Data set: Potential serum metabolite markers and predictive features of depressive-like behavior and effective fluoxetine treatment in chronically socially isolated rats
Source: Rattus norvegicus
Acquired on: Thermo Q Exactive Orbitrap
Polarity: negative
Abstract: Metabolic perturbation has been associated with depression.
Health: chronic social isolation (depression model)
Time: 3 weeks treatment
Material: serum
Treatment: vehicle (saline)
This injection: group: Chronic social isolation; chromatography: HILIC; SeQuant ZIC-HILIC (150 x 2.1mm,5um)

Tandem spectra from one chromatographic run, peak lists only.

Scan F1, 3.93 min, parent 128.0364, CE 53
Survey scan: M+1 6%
63.183 (30), 67.261 (29), 71.230 (31), 73.050 (30), 75.297 (27), 75.455 (32), 91.974 (41), 99.308 (37), 105.325 (34), 128.037 (100)

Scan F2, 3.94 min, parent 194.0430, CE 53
79.958 (100), 80.966 (9), 91.973 (2), 106.982 (10), 107.854 (2), 124.009 (3), 128.073 (3)

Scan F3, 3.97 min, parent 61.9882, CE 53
61.988 (100)

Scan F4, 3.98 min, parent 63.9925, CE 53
63.993 (100)

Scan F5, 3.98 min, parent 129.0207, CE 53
50.884 (73), 51.093 (85), 61.267 (100), 76.663 (81), 88.260 (90)

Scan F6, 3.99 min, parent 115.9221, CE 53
91.973 (64), 99.927 (66), 102.019 (48), 115.922 (100)

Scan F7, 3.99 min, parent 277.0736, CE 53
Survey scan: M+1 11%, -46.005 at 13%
85.033 (48), 91.974 (86), 115.023 (84), 145.033 (61), 248.241 (54), 275.057 (59), 277.074 (100)

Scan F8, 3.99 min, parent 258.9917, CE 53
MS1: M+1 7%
91.975 (20), 97.960 (14), 134.039 (30), 135.047 (100), 179.036 (47), 258.993 (16)

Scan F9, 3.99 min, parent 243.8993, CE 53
61.988 (100), 91.972 (22), 91.977 (18), 115.022 (21)

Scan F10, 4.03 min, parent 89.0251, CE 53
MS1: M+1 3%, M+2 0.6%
71.014 (3), 87.009 (2), 89.025 (100)

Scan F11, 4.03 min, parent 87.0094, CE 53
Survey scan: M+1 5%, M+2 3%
50.699 (30), 50.797 (32), 62.838 (37), 76.745 (34), 87.010 (100)

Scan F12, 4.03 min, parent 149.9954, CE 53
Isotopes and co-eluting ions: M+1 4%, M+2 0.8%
83.466 (46), 108.580 (47), 132.852 (48), 149.996 (100)

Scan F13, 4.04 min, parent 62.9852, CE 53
55.846 (1), 62.985 (100)

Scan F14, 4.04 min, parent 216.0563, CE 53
75.877 (16), 85.874 (17), 114.026 (100), 140.984 (18), 200.782 (19), 216.057 (51)

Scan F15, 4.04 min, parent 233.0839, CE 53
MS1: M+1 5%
53.015 (21), 89.025 (40), 115.022 (65), 130.105 (25), 153.057 (54), 199.142 (26), 233.084 (100)

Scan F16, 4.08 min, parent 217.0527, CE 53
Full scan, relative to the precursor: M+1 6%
78.989 (5), 93.035 (100), 115.022 (49), 137.026 (28), 217.053 (38)

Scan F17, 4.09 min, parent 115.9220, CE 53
53.564 (23), 55.552 (22), 56.512 (26), 58.170 (25), 64.091 (26), 64.098 (24), 99.927 (100), 110.046 (37)

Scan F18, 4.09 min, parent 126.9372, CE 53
50.678 (83), 52.087 (100), 74.794 (82), 75.119 (83), 103.516 (88), 106.798 (81), 111.511 (83)

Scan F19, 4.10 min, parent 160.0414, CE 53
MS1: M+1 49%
58.030 (31), 61.082 (33), 61.988 (42), 72.947 (39), 111.096 (39), 132.047 (86), 160.042 (100)

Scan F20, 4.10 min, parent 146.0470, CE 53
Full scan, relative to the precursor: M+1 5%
52.950 (72), 67.998 (92), 70.954 (77), 74.025 (100), 105.994 (86), 140.050 (96)

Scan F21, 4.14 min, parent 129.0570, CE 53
54.738 (58), 62.817 (60), 64.190 (90), 74.326 (67), 75.964 (67), 85.030 (100), 122.826 (70)

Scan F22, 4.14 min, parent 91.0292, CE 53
53.762 (33), 54.122 (34), 54.441 (36), 56.492 (33), 69.827 (33), 91.029 (100)

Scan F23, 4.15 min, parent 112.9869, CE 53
62.000 (21), 64.902 (27), 68.996 (100), 76.045 (23), 91.972 (39), 91.977 (41)

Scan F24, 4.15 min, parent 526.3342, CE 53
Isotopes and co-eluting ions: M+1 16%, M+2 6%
61.988 (100), 91.974 (5), 246.053 (5), 401.410 (6), 526.335 (11)

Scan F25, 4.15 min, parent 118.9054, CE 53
67.998 (26), 72.993 (100), 75.009 (33), 91.972 (31), 91.977 (53)

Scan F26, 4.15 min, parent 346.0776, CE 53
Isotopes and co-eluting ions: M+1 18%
56.034 (18), 61.988 (100), 71.947 (21), 84.047 (21), 91.973 (35), 91.979 (26), 148.014 (22)

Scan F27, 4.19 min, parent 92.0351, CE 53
91.977 (53), 92.035 (100)

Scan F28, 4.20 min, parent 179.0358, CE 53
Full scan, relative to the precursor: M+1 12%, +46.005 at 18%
57.975 (31), 72.948 (9), 134.039 (24), 135.046 (100), 179.036 (14)

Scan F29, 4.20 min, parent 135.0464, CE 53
58.162 (35), 79.448 (39), 88.229 (39), 127.793 (41), 135.047 (100)

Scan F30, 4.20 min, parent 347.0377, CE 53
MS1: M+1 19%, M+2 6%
86.045 (33), 128.956 (32), 134.062 (37), 161.073 (100), 171.964 (36), 178.035 (38), 213.830 (36), 235.153 (44), 306.334 (40), 347.036 (53)

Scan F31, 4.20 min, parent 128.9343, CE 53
55.994 (81), 59.456 (78), 59.979 (88), 67.713 (77), 99.927 (100)

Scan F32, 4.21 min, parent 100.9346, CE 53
55.003 (64), 56.162 (69), 61.501 (81), 61.784 (72), 67.538 (79), 100.935 (100)

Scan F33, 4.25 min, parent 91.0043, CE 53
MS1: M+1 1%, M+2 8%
53.548 (68), 67.010 (71), 68.518 (81), 70.136 (66), 78.596 (81), 83.680 (100)

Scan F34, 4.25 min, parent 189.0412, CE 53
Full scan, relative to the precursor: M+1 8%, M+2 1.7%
99.010 (49), 129.021 (100), 173.865 (30), 189.041 (52)

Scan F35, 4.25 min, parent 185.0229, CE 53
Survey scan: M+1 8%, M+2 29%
69.532 (93), 98.325 (100), 101.893 (79), 167.454 (80)

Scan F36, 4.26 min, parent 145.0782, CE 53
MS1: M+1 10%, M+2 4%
63.078 (20), 69.906 (17), 75.960 (17), 86.916 (17), 145.079 (100)

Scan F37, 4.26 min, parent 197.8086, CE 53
51.946 (30), 91.975 (80), 160.843 (47), 162.841 (100)

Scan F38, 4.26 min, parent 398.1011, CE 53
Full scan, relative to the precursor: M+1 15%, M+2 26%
65.575 (70), 73.016 (86), 91.525 (77), 130.427 (75), 288.413 (80), 316.179 (85), 398.101 (100)

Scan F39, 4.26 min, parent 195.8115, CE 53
53.071 (24), 57.852 (29), 58.244 (26), 74.198 (30), 78.454 (26), 90.441 (29), 99.171 (27), 124.692 (31), 160.843 (100)

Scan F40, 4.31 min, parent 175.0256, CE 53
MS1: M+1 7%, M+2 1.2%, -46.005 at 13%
59.088 (11), 69.035 (14), 87.009 (100), 101.976 (11)

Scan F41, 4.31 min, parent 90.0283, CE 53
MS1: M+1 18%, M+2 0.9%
82.305 (6), 90.028 (100)

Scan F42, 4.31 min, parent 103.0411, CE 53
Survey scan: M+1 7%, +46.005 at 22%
59.014 (82), 91.973 (63), 91.977 (37), 103.041 (100)

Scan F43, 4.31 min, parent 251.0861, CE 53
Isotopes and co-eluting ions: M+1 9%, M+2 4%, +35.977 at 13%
52.900 (76), 54.414 (82), 63.798 (73), 65.019 (88), 85.292 (91), 86.161 (90), 87.809 (92), 131.350 (98), 196.513 (100)

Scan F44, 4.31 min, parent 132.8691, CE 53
69.011 (26), 91.977 (27), 120.994 (31), 132.869 (100)

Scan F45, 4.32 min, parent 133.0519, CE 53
60.151 (40), 64.296 (37), 72.646 (41), 73.006 (40), 77.402 (47), 88.343 (38), 93.703 (57), 133.052 (100)

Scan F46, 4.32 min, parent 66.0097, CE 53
51.365 (6), 52.528 (6), 53.170 (6), 53.612 (6), 54.497 (5), 61.903 (7), 66.010 (100)

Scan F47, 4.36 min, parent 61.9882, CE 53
61.988 (100)

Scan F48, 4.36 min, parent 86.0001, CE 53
65.669 (19), 69.091 (22), 86.000 (100)

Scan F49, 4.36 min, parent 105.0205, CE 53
72.993 (35), 75.009 (28), 95.128 (29), 101.026 (27), 102.957 (40), 105.021 (100)

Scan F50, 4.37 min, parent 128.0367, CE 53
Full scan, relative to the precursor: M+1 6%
82.991 (32), 91.972 (63), 91.977 (41), 128.037 (100)

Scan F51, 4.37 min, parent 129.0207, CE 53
52.407 (72), 53.881 (68), 69.364 (96), 76.129 (87), 81.753 (85), 85.030 (100), 85.358 (77), 87.570 (99), 125.599 (86)

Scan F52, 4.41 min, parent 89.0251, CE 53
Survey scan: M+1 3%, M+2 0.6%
71.014 (2), 87.010 (2), 89.025 (100)

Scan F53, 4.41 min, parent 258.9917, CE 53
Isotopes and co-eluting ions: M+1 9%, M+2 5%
73.017 (2), 89.040 (3), 96.961 (2), 107.051 (5), 117.036 (5), 134.039 (31), 135.047 (100), 179.036 (42), 258.992 (12)

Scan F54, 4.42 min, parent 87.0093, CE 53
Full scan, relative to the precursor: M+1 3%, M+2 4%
53.643 (19), 56.573 (23), 80.998 (28), 87.010 (100)

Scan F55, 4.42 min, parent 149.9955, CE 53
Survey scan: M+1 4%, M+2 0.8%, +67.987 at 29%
54.296 (35), 62.215 (40), 91.975 (100), 101.196 (37), 106.006 (51), 112.866 (42), 144.691 (43)

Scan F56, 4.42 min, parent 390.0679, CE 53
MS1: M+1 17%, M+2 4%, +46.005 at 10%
61.988 (100), 79.946 (34), 91.975 (35), 156.078 (32), 167.813 (36), 312.835 (37), 327.071 (48)

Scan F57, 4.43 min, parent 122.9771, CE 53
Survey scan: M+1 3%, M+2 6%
79.958 (100), 91.975 (22), 94.982 (19), 113.144 (9), 122.977 (27)

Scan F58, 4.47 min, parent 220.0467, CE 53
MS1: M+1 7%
72.022 (68), 84.066 (76), 91.976 (84), 114.021 (100), 145.815 (78), 180.090 (67)

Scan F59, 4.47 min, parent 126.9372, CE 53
50.868 (72), 52.609 (88), 53.964 (75), 61.366 (78), 66.893 (100), 70.404 (85), 77.989 (94), 80.481 (79)

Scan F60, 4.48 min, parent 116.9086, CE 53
73.030 (27), 91.973 (52), 99.927 (100)
